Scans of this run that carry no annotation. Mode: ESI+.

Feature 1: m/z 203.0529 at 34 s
#Ion m/z, Abund
86.0615, 0.185
86.0979, 0.807
88.0408, 0.205
99.0457, 0.334
112.0774, 0.200
125.0616, 0.160
128.0725, 0.296
132.1038, 0.634
140.0725, 0.404
144.1039, 0.268
156.1406, 0.161
158.0812, 0.231
158.1199, 0.647
167.0725, 0.164
168.0679, 0.214
171.0652, 0.400
186.0764, 0.187
203.0527, 1.000

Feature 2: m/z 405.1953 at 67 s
#Ion m/z, Abund
86.0974, 0.026
104.0720, 0.090
123.0456, 0.066
147.0457, 0.026
151.0387, 0.187
167.1089, 0.070
181.0518, 0.082
188.0706, 0.099
205.0985, 0.030
302.1571, 0.457
303.0859, 0.464
303.1640, 0.052
304.0936, 0.068
328.1407, 0.027
345.1242, 0.048
345.1626, 1.000
346.1665, 0.163
405.1939, 0.419

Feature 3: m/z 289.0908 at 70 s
#Ion m/z, Abund
86.0975, 0.024
90.9780, 0.041
123.0441, 0.223
127.0403, 0.025
135.0454, 0.029
139.0388, 0.417
145.0333, 0.024
147.0440, 0.085
151.0771, 0.028
165.0545, 0.073
167.1089, 0.025
171.1012, 0.095
207.0684, 0.032
231.0840, 0.106
259.1148, 0.326
261.0586, 0.032
271.1239, 0.026
289.0891, 1.000

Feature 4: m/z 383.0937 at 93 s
#Ion m/z, Abund
89.0608, 0.050
120.0818, 0.060
127.0400, 0.057
140.0698, 0.646
163.0410, 0.067
215.0319, 0.145
220.0733, 0.073
221.0811, 0.271
233.0456, 0.275
234.1267, 0.234
252.1340, 1.000
325.1288, 0.097
347.9034, 0.052

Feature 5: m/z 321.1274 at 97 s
#Ion m/z, Abund
86.0610, 0.017
87.0454, 0.045
99.0451, 0.023
139.0390, 0.074
163.0296, 0.025
189.0456, 0.020
207.0564, 0.018
207.0907, 0.019
233.0721, 0.020
241.1453, 0.014
251.0835, 0.016
277.1002, 0.071
280.1751, 0.075
303.1093, 0.039
303.1409, 1.000
304.1448, 0.155
305.1075, 0.015
305.1429, 0.061

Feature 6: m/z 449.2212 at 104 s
#Ion m/z, Abund
85.0295, 0.015
86.0977, 0.015
89.0609, 0.055
123.0456, 0.038
127.0392, 0.022
137.0599, 0.080
139.0404, 0.022
155.0688, 0.018
171.0653, 0.037
185.0826, 0.020
331.1726, 0.064
346.1832, 0.479
347.1876, 0.092
372.1695, 0.053
389.1887, 1.000
390.1918, 0.220
391.2010, 0.060
449.2208, 0.592

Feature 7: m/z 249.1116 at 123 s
#Ion m/z, Abund
99.0444, 0.223
109.0651, 0.276
121.0650, 0.225
123.0807, 0.213
129.0701, 0.372
131.0856, 0.624
157.0668, 0.226
159.0803, 1.000
161.0960, 0.404
171.0800, 0.229
173.0986, 0.212
187.0752, 0.824
189.0910, 0.607
189.1271, 0.212
191.0720, 0.213
191.1064, 0.221
204.0780, 0.458
231.1013, 0.368

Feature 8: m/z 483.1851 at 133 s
#Ion m/z, Abund
87.0453, 0.008
137.0594, 0.012
483.1919, 1.000

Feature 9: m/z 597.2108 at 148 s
#Ion m/z, Abund
87.0454, 0.009
89.0608, 0.008
167.0726, 0.030
181.0492, 0.062
193.0887, 0.008
205.0471, 0.083
233.0802, 0.030
249.1115, 0.015
263.0955, 0.008
275.0478, 0.015
303.0498, 0.052
304.0576, 0.010
323.1136, 0.013
411.1666, 0.008
417.1557, 0.022
499.2217, 0.010
567.2972, 0.042
597.2088, 1.000

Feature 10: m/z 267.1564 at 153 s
#Ion m/z, Abund
93.0714, 0.103
99.0456, 0.668
107.0872, 0.092
109.0664, 0.127
127.0771, 0.107
131.0872, 0.115
149.0981, 0.113
153.0931, 0.120
159.0827, 0.170
173.0986, 0.141
187.0782, 0.145
189.0936, 0.091
189.1301, 0.120
191.1096, 0.139
231.1417, 0.155
249.1163, 1.000
249.1505, 0.237
250.1196, 0.197

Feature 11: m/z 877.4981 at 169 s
#Ion m/z, Abund
877.4965, 1.000

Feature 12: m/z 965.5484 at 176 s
#Ion m/z, Abund
181.0517, 0.012
965.5485, 1.000

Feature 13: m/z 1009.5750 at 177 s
#Ion m/z, Abund
1009.5748, 1.000

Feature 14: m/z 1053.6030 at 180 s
#Ion m/z, Abund
1053.6006, 1.000

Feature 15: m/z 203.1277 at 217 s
#Ion m/z, Abund
79.0547, 0.096
81.0704, 0.078
83.0860, 0.533
93.0713, 0.116
97.1015, 0.758
98.1060, 0.067
107.0858, 0.255
111.0807, 0.286
125.0961, 1.000
126.0995, 0.109
135.0804, 0.209
139.0752, 0.151
145.0646, 0.082
153.0908, 0.153
157.0860, 0.168
157.1220, 0.122
173.0621, 0.073
203.1304, 0.505

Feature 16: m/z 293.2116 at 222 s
#Ion m/z, Abund
81.0704, 0.812
93.0703, 0.757
95.0860, 0.864
99.0455, 0.732
105.0701, 0.564
107.0858, 0.940
109.0650, 0.655
109.1014, 0.568
119.0857, 0.668
121.1013, 0.829
123.0806, 0.701
125.0962, 0.613
127.0769, 0.545
127.1133, 0.566
133.1029, 0.563
149.0980, 0.798
275.2047, 0.823
293.2151, 1.000

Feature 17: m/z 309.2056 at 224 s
#Ion m/z, Abund
81.0704, 0.375
93.0713, 0.431
95.0860, 0.400
99.0444, 0.553
99.0809, 0.336
105.0701, 0.333
107.0858, 0.549
109.1014, 0.346
119.0856, 0.346
121.1014, 0.336
123.0806, 0.479
125.0961, 0.559
133.1012, 0.333
205.1222, 0.693
223.1362, 0.467
273.1888, 0.385
291.1999, 0.745
309.2089, 1.000

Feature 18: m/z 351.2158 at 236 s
#Ion m/z, Abund
81.0704, 0.079
93.0703, 0.090
95.0869, 0.100
99.0445, 0.126
107.0858, 0.088
109.0652, 0.087
109.1027, 0.074
121.1028, 0.090
123.0805, 0.095
125.0961, 0.129
133.1012, 0.074
135.0821, 0.074
145.0877, 0.070
147.1167, 0.070
183.1014, 0.067
209.1171, 0.092
333.2102, 0.085
351.2201, 1.000

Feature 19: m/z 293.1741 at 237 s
#Ion m/z, Abund
81.0704, 0.279
91.0546, 0.319
93.0703, 0.294
95.0869, 0.294
99.0444, 0.374
99.0809, 0.286
105.0702, 0.363
107.0870, 0.283
109.1014, 0.272
119.0856, 0.259
123.0806, 0.263
133.1011, 0.312
147.1167, 0.288
149.0960, 0.267
151.1117, 0.271
233.1327, 0.390
275.2047, 0.331
293.1773, 1.000

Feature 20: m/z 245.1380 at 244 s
#Ion m/z, Abund
81.0705, 0.120
83.0861, 0.299
95.0860, 0.079
97.0662, 0.076
97.1016, 0.814
98.1061, 0.083
107.0858, 0.247
109.1014, 0.112
115.0755, 0.134
124.0870, 0.524
125.0962, 1.000
126.0998, 0.113
135.0802, 0.099
153.0910, 0.082
171.1015, 0.172
189.1119, 0.792
190.1183, 0.095
227.1271, 0.177

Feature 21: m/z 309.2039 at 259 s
#Ion m/z, Abund
81.0704, 0.621
93.0703, 0.627
95.0859, 0.804
99.0444, 0.836
99.0808, 0.547
105.0701, 0.633
107.0494, 0.781
107.0857, 0.549
109.1014, 0.554
121.1012, 0.569
123.0805, 0.601
125.0976, 0.575
133.0647, 0.940
137.0596, 0.839
161.0596, 0.604
162.0673, 1.000
193.1221, 0.865
291.1997, 0.936

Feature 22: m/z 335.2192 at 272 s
#Ion m/z, Abund
81.0703, 0.043
93.0702, 0.036
95.0869, 0.041
107.0858, 0.059
109.0650, 0.027
109.1015, 0.032
111.0808, 0.025
119.0857, 0.031
121.1013, 0.036
123.0805, 0.028
125.0977, 0.046
135.0806, 0.026
145.1030, 0.026
151.1115, 0.026
167.1088, 0.029
274.1927, 0.047
317.2101, 0.049
335.2186, 1.000

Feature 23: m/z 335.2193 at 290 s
#Ion m/z, Abund
81.0704, 0.050
93.0702, 0.038
95.0859, 0.048
99.0455, 0.022
107.0856, 0.045
109.1013, 0.037
119.0857, 0.026
121.1012, 0.040
123.0804, 0.025
125.0961, 0.032
133.1013, 0.030
135.1185, 0.021
145.1015, 0.024
147.1171, 0.025
149.0979, 0.029
151.1114, 0.024
317.2101, 0.030
335.2186, 1.000

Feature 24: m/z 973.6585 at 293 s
#Ion m/z, Abund
268.2631, 1.000
269.2663, 0.199
371.3261, 0.118
372.3297, 0.030

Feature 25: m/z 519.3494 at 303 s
#Ion m/z, Abund
86.0968, 0.018
124.9998, 0.009
184.0731, 0.205
185.0766, 0.007
519.3497, 1.000

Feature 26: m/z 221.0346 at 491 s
#Ion m/z, Abund
84.9607, 0.019
90.9771, 0.163
91.0557, 0.046
111.9695, 0.018
119.0506, 0.122
135.0457, 0.041
153.9814, 0.015
154.0308, 0.099
156.0277, 0.029
163.0413, 0.060
174.9865, 0.018
178.1251, 0.164
198.0184, 1.000
198.9802, 0.023
199.0243, 0.048
199.9991, 0.044
200.0197, 0.391
221.0379, 0.087

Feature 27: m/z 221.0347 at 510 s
#Ion m/z, Abund
89.0608, 0.014
90.9781, 0.237
91.0555, 0.050
119.0492, 0.139
135.0449, 0.029
138.0186, 0.014
147.9321, 0.014
153.0930, 0.015
154.0287, 0.106
161.0988, 0.018
163.0408, 0.060
174.9861, 0.017
178.1224, 0.127
198.0183, 1.000
198.2129, 0.014
199.0245, 0.077
200.0197, 0.358
221.0341, 0.089

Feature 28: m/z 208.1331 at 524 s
#Ion m/z, Abund
84.9610, 0.203
86.0613, 0.077
99.0453, 0.069
107.0505, 0.151
149.0596, 1.000
150.0649, 0.124
151.0401, 0.057
151.1127, 0.075
174.9873, 0.208
177.0568, 0.183
184.9693, 0.777
185.9301, 0.241
185.9712, 0.069
186.9386, 0.059
186.9686, 0.064
192.1042, 0.125
203.9383, 0.951
208.1362, 0.835

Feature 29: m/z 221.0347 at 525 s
#Ion m/z, Abund
84.9610, 0.016
89.0614, 0.016
90.9771, 0.311
91.0550, 0.029
119.0507, 0.150
145.1025, 0.018
154.0304, 0.101
163.0411, 0.120
174.9869, 0.073
178.1251, 0.200
198.0184, 1.000
198.9800, 0.030
199.0233, 0.036
200.0196, 0.314
216.9829, 0.024
221.0383, 0.074

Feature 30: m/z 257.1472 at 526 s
#Ion m/z, Abund
84.9608, 0.028
89.0608, 0.027
121.0336, 0.018
140.0699, 1.000
141.0730, 0.075
141.0914, 0.021
189.9140, 0.019
194.9456, 0.078
195.9011, 0.018
197.8930, 0.043
217.9620, 0.038
234.9549, 0.085
241.2794, 0.021
252.9272, 0.025
253.8850, 0.084
257.1475, 0.141

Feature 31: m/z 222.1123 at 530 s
#Ion m/z, Abund
113.9652, 0.356
119.0494, 0.336
131.9757, 0.115
137.9658, 0.123
141.9604, 0.333
155.9745, 0.790
156.9823, 0.354
159.9688, 0.393
163.0409, 0.147
165.0567, 0.173
174.9954, 0.173
177.9563, 0.529
178.1225, 0.288
198.0216, 0.183
199.0249, 0.115
200.0197, 1.000
200.9721, 0.637
222.1156, 0.692

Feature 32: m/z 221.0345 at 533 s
#Ion m/z, Abund
90.9771, 0.339
91.0553, 0.036
109.1022, 0.017
119.0493, 0.156
135.0455, 0.030
139.9650, 0.018
154.0304, 0.037
156.0279, 0.027
163.0399, 0.051
174.9866, 0.032
175.9643, 0.017
178.1225, 0.177
193.0883, 0.020
198.0184, 1.000
199.0252, 0.067
199.9997, 0.044
200.0197, 0.333
221.0378, 0.090

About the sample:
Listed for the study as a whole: Homo sapiens, environmental samples
MS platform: Orbitrap (Q-Exactive)
Study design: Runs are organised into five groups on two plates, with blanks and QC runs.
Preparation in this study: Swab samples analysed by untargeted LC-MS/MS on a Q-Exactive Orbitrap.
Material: swab
